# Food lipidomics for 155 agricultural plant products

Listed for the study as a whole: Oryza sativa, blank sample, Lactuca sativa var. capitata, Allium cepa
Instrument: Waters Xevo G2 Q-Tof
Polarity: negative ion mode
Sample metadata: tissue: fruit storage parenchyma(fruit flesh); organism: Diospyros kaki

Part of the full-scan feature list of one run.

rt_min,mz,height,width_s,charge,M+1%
4.60,864.634,2.7e2,3,-,-
4.60,133.005,1.2e2,7,-,-
4.60,160.052,9.8e1,2,-,-
4.61,197.805,3.3e2,2,-,-
4.61,133.014,3.1e2,2,-,-
4.61,872.566,3.1e2,5,-,-
4.63,945.568,3.2e2,3,-,-
4.63,839.607,2.9e2,1,-,-
4.63,142.884,2.3e2,3,-,-
4.63,833.602,2.6e2,3,-,-
4.63,320.719,2.1e2,2,-,-
4.64,299.206,2.2e2,3,-,-
4.64,144.883,1.8e2,3,-,-
4.64,889.565,1.5e2,3,-,-
4.64,101.932,1.0e2,3,-,-
4.64,695.478,2.7e2,2,-,-
4.64,823.550,2.0e2,3,-,-
4.64,107.028,1.3e2,4,-,-
4.65,669.453,3.0e2,2,-,-
4.65,803.565,2.4e2,2,-,-
4.65,717.524,2.0e2,2,-,-
4.65,159.974,1.4e2,3,-,-
4.65,134.040,1.2e2,2,-,-
4.65,671.460,2.6e2,3,-,-
4.65,842.608,1.5e2,2,-,-
4.66,136.053,2.4e2,2,-,-
4.66,221.835,1.6e2,3,-,-
4.66,322.715,2.1e2,1,-,-
4.67,221.847,2.4e2,1,-,-
4.67,944.557,2.3e2,2,-,-
4.67,583.530,1.8e2,2,-,-
4.67,945.548,1.8e2,2,-,-
4.67,776.544,1.5e2,2,-,-
4.67,730.539,4.4e2,2,-,-
4.68,137.010,2.6e2,2,-,-
4.68,845.608,2.0e2,2,-,-
4.68,978.532,1.7e2,1,-,-
4.68,223.844,1.7e2,2,-,-
4.68,124.052,2.2e2,1,-,-
4.69,599.510,4.7e2,4,-,-
